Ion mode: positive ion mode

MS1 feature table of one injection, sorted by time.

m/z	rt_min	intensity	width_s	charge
400.270	6.76	3.9e3	6	-
590.425	6.77	2.3e4	4	1
110.008	6.77	1.2e4	30	-
604.407	6.77	6.2e3	4	1
595.379	6.77	5.3e3	4	1
744.588	6.77	3.5e3	24	-
133.063	6.77	3.8e3	26	-
494.321	6.78	1.3e4	5	1
229.139	6.78	4.4e3	2	-
551.354	6.78	6.0e3	5	-
546.399	6.79	1.9e4	5	1
272.933	6.79	4.2e3	20	-
301.077	6.79	4.1e3	2	-
158.027	6.79	2.4e4	86	-
512.306	6.79	7.7e3	4	1
239.966	6.79	5.0e3	7	-
349.274	6.79	4.5e3	4	1
537.363	6.80	1.4e4	2	-
287.662	6.80	9.4e3	4	2
534.391	6.80	8.6e3	4	1
558.354	6.80	6.1e3	4	-
264.640	6.80	5.1e3	2	-
560.377	6.80	5.0e3	5	1
485.233	6.80	4.7e3	3	-
507.327	6.80	8.5e3	3	-
394.270	6.80	8.4e3	3	1
496.340	6.80	5.9e3	2	-
502.372	6.81	1.2e4	4	1
458.348	6.81	6.0e3	4	1
419.275	6.82	9.6e3	5	1
463.301	6.82	9.3e3	4	-
533.387	6.83	8.7e3	20	-
301.072	6.83	4.3e3	7	1
375.249	6.83	8.4e3	5	1
73.532	6.83	3.8e3	33	-
360.361	6.84	1.5e4	3	1
400.271	6.84	3.8e3	5	-
313.273	6.85	1.5e4	7	1
447.214	6.85	7.9e3	3	-
516.359	6.85	4.4e3	3	-
744.586	6.85	3.8e3	3	-
474.294	6.85	2.0e4	3	1
245.635	6.85	1.7e4	3	2
428.584	6.85	1.1e4	2	-
523.233	6.85	9.7e3	7	1
490.259	6.85	8.1e3	1	-
262.120	6.85	7.4e3	5	-
452.531	6.85	7.0e3	2	-
217.104	6.85	5.6e3	18	-
722.514	6.85	4.8e3	4	1
280.300	6.85	4.2e3	4	-
450.355	6.86	1.3e4	2	1
507.267	6.86	1.1e4	6	1
574.387	6.86	8.4e3	3	1
260.638	6.88	2.2e4	3	2
477.229	6.88	8.8e3	3	-
783.568	6.88	5.9e3	8	-
480.313	6.88	4.8e3	4	-
504.306	6.88	2.9e4	3	1
520.272	6.88	1.2e4	3	1
117.959	6.88	3.6e3	44	-
752.515	6.88	3.5e3	15	1
480.305	6.89	4.3e3	3	-
725.552	6.90	5.1e3	6	-
282.164	6.90	1.4e4	4	-
184.073	6.90	1.1e4	3	-
240.099	6.90	6.2e3	4	-
562.325	6.90	5.5e3	3	1
217.107	6.90	5.4e3	3	-
215.092	6.90	5.3e3	31	-
290.665	6.90	4.9e3	4	-
608.323	6.91	1.4e4	3	1
490.330	6.91	1.2e4	4	1
323.639	6.91	6.0e3	3	2
506.354	6.91	4.7e3	3	-
631.327	6.91	3.5e3	3	-
524.607	6.91	1.6e4	3	-
506.360	6.91	4.4e3	5	-
496.338	6.92	3.9e3	3	-
312.362	6.92	8.7e3	3	-
239.962	6.92	4.3e3	7	-
400.378	6.94	1.4e4	3	1
115.963	6.94	8.1e3	64	-
185.114	6.94	6.5e3	30	-
398.761	6.95	6.1e3	31	-
217.104	6.95	6.5e3	7	-
229.139	6.95	4.8e3	9	-
744.583	6.95	4.1e3	7	-
225.911	6.96	9.8e3	30	-
184.002	6.96	5.7e3	3	-
487.212	6.96	4.4e3	5	-
337.105	6.96	4.0e3	30	-
478.329	6.96	1.5e4	4	1
217.104	6.96	6.5e3	7	-
431.253	6.96	6.3e3	6	1
627.533	6.96	5.8e3	30	1
134.116	6.96	4.5e3	32	-
413.272	6.97	5.2e3	19	1
450.291	6.97	5.1e3	12	-
471.246	6.97	4.9e3	6	-
297.238	6.97	3.6e3	5	-
309.204	6.97	8.4e3	3	-
413.266	6.98	4.6e3	2	-
688.522	6.98	4.4e3	4	1
688.515	6.98	4.8e3	3	1
412.777	6.98	4.0e3	31	-
371.766	6.98	3.8e3	13	-
548.294	6.98	3.6e3	3	-
574.384	6.98	3.5e3	5	1
480.405	6.99	9.0e3	4	1
508.337	6.99	1.1e4	2	1
644.492	6.99	6.3e3	3	1
367.321	6.99	6.1e3	4	-
441.187	7.00	8.9e3	3	1
343.288	7.00	3.7e3	7	-
448.289	7.00	1.1e4	3	-
403.231	7.00	5.1e3	3	-
425.425	7.00	4.5e3	2	-
198.940	7.01	1.2e4	2	-
101.950	7.01	1.0e4	2	-
231.908	7.01	7.8e3	1	-
151.034	7.01	7.3e3	16	-
725.553	7.02	2.7e4	2	1
566.275	7.02	2.0e4	2	-
808.580	7.02	1.8e4	3	1
806.566	7.02	8.8e3	2	1
867.538	7.02	7.7e3	2	1
399.217	7.02	6.1e3	2	-
588.255	7.02	5.8e3	3	-
302.615	7.02	5.5e3	4	-
865.526	7.02	5.1e3	3	-
766.569	7.02	4.9e3	2	-
329.159	7.02	4.2e3	3	-
516.351	7.02	3.9e3	4	-
798.541	7.02	3.6e3	6	-
538.244	7.02	2.3e4	3	-
421.270	7.02	1.5e4	36	1
540.241	7.02	9.2e3	3	-
600.467	7.02	7.1e3	3	-
583.267	7.02	6.4e3	3	-
512.281	7.02	5.9e3	3	2
529.254	7.02	5.0e3	3	2
367.180	7.02	3.7e3	4	-
495.237	7.02	3.6e3	3	-
620.192	7.02	3.6e3	3	-
461.263	7.03	2.8e4	4	1
310.309	7.03	2.7e4	3	1
963.640	7.03	1.9e4	3	1
504.533	7.03	1.7e4	3	-
518.253	7.03	1.4e4	4	-
483.945	7.03	1.3e4	3	-
464.531	7.03	1.2e4	3	-
261.650	7.03	1.2e4	2	-
500.243	7.03	1.0e4	4	-
985.604	7.03	8.1e3	2	1
493.812	7.03	7.3e3	3	-
744.591	7.03	6.3e3	5	-
252.649	7.03	5.7e3	2	-
760.930	7.03	5.5e3	2	2
459.220	7.03	4.8e3	4	-
940.527	7.03	3.9e3	3	1
290.139	7.03	8.0e3	4	-
520.770	7.03	6.7e3	3	-
744.578	7.03	6.2e3	3	-
502.790	7.03	3.9e3	2	2
781.948	7.04	5.2e3	3	2
514.332	7.04	2.2e4	3	2
541.294	7.04	1.1e4	3	2
556.444	7.04	6.6e3	4	1
500.800	7.04	5.6e3	3	-
531.308	7.05	1.2e4	3	2
533.307	7.05	7.7e3	2	2
794.995	7.05	5.6e3	3	2
177.956	7.05	5.1e3	7	-
282.673	7.05	2.9e4	3	-
273.674	7.05	1.4e4	4	2
528.918	7.05	1.0e4	2	-
311.163	7.05	1.0e4	4	2
806.023	7.05	7.1e3	3	-
839.522	7.05	6.5e3	3	2
806.555	7.05	5.6e3	3	-
491.793	7.05	5.6e3	3	2
794.986	7.05	5.5e3	3	2
797.032	7.05	5.0e3	2	2
510.768	7.05	3.7e3	3	2
526.177	7.06	2.8e4	2	-
805.024	7.06	2.0e4	3	2
184.073	7.06	1.8e4	4	-
294.187	7.06	1.6e4	3	2
808.025	7.06	1.3e4	2	1
283.661	7.06	8.2e3	3	-
272.659	7.06	5.4e3	3	-
370.364	7.06	5.3e3	4	-
388.204	7.06	4.7e3	4	2
847.508	7.06	4.0e3	2	2
314.030	7.06	3.8e3	4	-
240.099	7.06	3.5e3	5	-
546.774	7.06	2.9e4	3	-
552.331	7.06	2.0e4	3	2
535.359	7.06	1.8e4	3	2
554.334	7.06	1.4e4	3	2
530.378	7.06	1.4e4	4	-
375.214	7.06	7.7e3	3	3
546.894	7.06	7.2e3	2	-
585.834	7.06	4.9e3	2	-
332.128	7.06	4.4e3	5	-
442.388	7.06	4.1e3	3	-
571.303	7.06	4.0e3	3	2
281.968	7.06	3.9e3	3	-
331.626	7.06	3.7e3	5	-
593.814	7.06	3.6e3	3	-
646.277	7.07	1.9e4	5	1
323.640	7.07	1.7e4	4	2
592.345	7.07	1.2e4	4	1
291.169	7.07	9.9e3	4	-
626.303	7.07	9.8e3	4	1
303.193	7.07	9.1e3	4	2
614.336	7.07	8.4e3	4	1
315.649	7.07	7.0e3	5	2
630.303	7.07	5.6e3	4	-
312.162	7.07	4.7e3	2	2
289.647	7.07	4.3e3	5	-
631.327	7.07	2.6e4	5	1
625.312	7.07	1.7e4	4	-
512.414	7.07	9.4e3	4	1
332.629	7.07	8.1e3	4	2
600.402	7.07	7.2e3	3	1
604.311	7.07	3.8e3	4	-
517.372	7.07	3.5e3	3	-
473.346	7.08	6.1e3	3	-
468.389	7.09	9.6e3	3	1
229.142	7.10	4.8e3	4	-
429.319	7.10	9.3e3	3	1
570.471	7.10	7.1e3	3	1
407.337	7.10	4.8e3	3	-
424.363	7.10	4.6e3	3	-
214.917	7.11	8.6e3	8	-
385.293	7.11	8.1e3	3	1
724.530	7.11	5.4e3	6	-
363.311	7.11	4.8e3	3	-
297.239	7.11	4.7e3	4	-
301.072	7.11	4.2e3	3	-
488.357	7.12	2.1e4	6	-
339.288	7.12	6.4e3	8	1
503.245	7.13	8.7e3	3	-
531.320	7.13	7.8e3	3	-
273.646	7.13	1.6e4	3	-
367.319	7.13	1.4e4	3	-
490.328	7.13	1.4e4	3	1
399.770	7.13	9.8e3	10	-
508.567	7.13	6.9e3	2	-
475.281	7.13	5.7e3	7	1
345.632	7.14	3.7e3	2	-
588.344	7.15	1.6e4	4	1
286.681	7.15	1.1e4	3	2
295.679	7.15	8.0e3	4	2
672.288	7.15	4.2e3	3	-
304.160	7.15	3.6e3	3	-
634.337	7.15	2.1e4	3	1
550.810	7.15	1.9e4	3	-
588.339	7.15	1.7e4	5	1
513.293	7.15	1.3e4	3	1
572.613	7.15	1.1e4	2	-
657.342	7.15	8.1e3	3	1
569.361	7.15	8.0e3	3	2
651.329	7.15	6.3e3	3	1
550.930	7.15	5.0e3	2	1
304.659	7.15	4.3e3	3	-
618.358	7.15	4.2e3	3	1
303.668	7.16	1.1e4	4	-
336.645	7.16	6.6e3	3	-
371.764	7.16	3.5e3	4	-
412.775	7.16	3.7e3	5	-
125.084	7.17	7.8e3	8	-
343.288	7.17	5.8e3	7	-
229.142	7.17	4.7e3	8	-
472.359	7.17	4.1e3	4	-
217.107	7.17	5.8e3	2	-
706.528	7.17	4.9e3	4	1
371.772	7.17	4.0e3	2	-
167.987	7.17	3.6e3	69	-
142.981	7.18	9.3e3	5	-
400.274	7.18	4.6e3	8	-
730.535	7.18	5.7e3	13	1
413.266	7.19	6.1e3	4	-
443.252	7.19	6.1e3	23	-
285.221	7.20	1.6e4	3	1
359.150	7.20	1.2e4	3	1
325.202	7.20	7.1e3	3	1
267.210	7.20	4.9e3	3	-
867.539	7.21	1.5e4	6	1
768.574	7.21	7.7e3	10	1
267.213	7.21	4.9e3	2	-
866.527	7.21	4.3e3	6	-
388.392	7.21	7.2e3	3	-
794.589	7.21	3.7e3	8	-
422.727	7.21	3.5e3	3	-
478.325	7.22	1.1e4	12	-
261.643	7.22	8.0e3	3	-
423.289	7.22	7.8e3	3	-
832.582	7.22	6.7e3	4	-
513.268	7.22	4.7e3	3	2
716.594	7.22	4.7e3	3	1
632.429	7.22	4.4e3	5	2
893.561	7.22	4.3e3	3	-
735.416	7.22	4.1e3	3	1
604.200	7.22	3.6e3	4	-
448.318	7.22	2.8e4	3	-
486.307	7.22	2.8e4	3	2
969.594	7.22	2.4e4	3	1
467.999	7.22	2.0e4	2	-
477.312	7.22	1.5e4	3	2
502.260	7.22	9.2e3	5	1
534.301	7.22	8.7e3	5	-
282.143	7.22	7.7e3	3	-
425.301	7.22	7.2e3	3	1
471.828	7.22	6.9e3	2	-
567.271	7.22	6.8e3	5	-
447.282	7.22	6.0e3	4	-
468.562	7.22	5.2e3	3	1
736.933	7.22	4.2e3	3	2
504.778	7.22	4.2e3	4	-
479.243	7.22	3.5e3	4	-
563.275	7.22	3.5e3	3	-
312.326	7.23	3.0e4	3	1
488.538	7.23	2.8e4	3	-
522.247	7.23	2.8e4	4	1
450.330	7.23	2.7e4	3	1
392.291	7.23	1.7e4	4	1
931.649	7.23	1.5e4	3	1
469.111	7.23	1.1e4	2	-
265.166	7.23	1.1e4	4	2
762.594	7.23	1.0e4	11	1
705.585	7.23	9.8e3	7	-
244.654	7.23	8.3e3	3	2
807.565	7.23	7.1e3	10	-
470.690	7.23	7.0e3	2	-
987.569	7.23	6.3e3	3	1
953.619	7.23	6.2e3	3	1
975.607	7.23	5.7e3	3	1
926.552	7.23	5.1e3	3	1
991.578	7.23	4.5e3	4	1
563.280	7.23	3.5e3	2	-
253.652	7.24	2.4e4	4	-
484.250	7.24	1.6e4	4	-
463.253	7.24	1.1e4	4	1
423.285	7.24	6.8e3	4	-
470.566	7.24	6.7e3	2	-
716.587	7.24	4.4e3	3	1
266.170	7.24	3.9e3	4	-
487.306	7.24	3.7e3	3	-
734.583	7.24	3.5e3	10	-
565.264	7.24	5.3e3	8	-
271.616	7.24	4.5e3	3	-
893.553	7.25	4.3e3	6	1
535.302	7.25	3.9e3	4	-
507.330	7.25	3.8e3	2	-
456.626	7.25	3.5e3	2	-
865.524	7.25	8.4e3	7	-
796.515	7.25	4.8e3	10	-
427.305	7.25	4.4e3	19	-
473.299	7.25	4.1e3	3	-
753.521	7.25	4.0e3	11	-
282.635	7.26	2.1e4	9	2
273.663	7.26	4.9e3	3	-
274.673	7.26	9.7e3	4	-
341.305	7.27	3.1e4	10	1
564.261	7.27	1.8e4	9	-
485.113	7.27	1.2e4	3	1
496.339	7.27	6.3e3	7	-
354.293	7.27	6.2e3	8	-
582.232	7.27	5.5e3	12	-
486.110	7.27	4.8e3	3	-
526.549	7.27	4.4e3	4	-
282.277	7.27	4.3e3	4	-
477.225	7.27	3.8e3	5	-
104.107	7.28	1.2e4	7	-
570.275	7.28	5.2e3	11	-
317.177	7.28	4.2e3	2	-
279.233	7.29	1.9e4	6	1
142.978	7.29	7.2e3	5	-
317.180	7.29	4.7e3	5	-
586.238	7.29	3.6e3	6	-
538.385	7.29	7.2e3	3	1
509.304	7.29	6.9e3	7	-
598.381	7.30	5.6e3	3	1
751.410	7.30	1.4e4	3	-
261.127	7.30	5.1e3	3	-
217.104	7.31	6.2e3	9	-
340.394	7.31	6.0e3	2	-
450.302	7.31	5.1e3	3	-
492.572	7.31	1.8e4	2	-
530.294	7.31	6.6e3	3	1
487.248	7.31	6.6e3	3	-
265.650	7.32	1.2e4	3	-
142.981	7.32	7.2e3	3	-
338.341	7.32	4.3e3	10	-
320.331	7.32	4.1e3	4	1
558.389	7.33	5.9e3	4	-
337.272	7.33	4.6e3	4	-
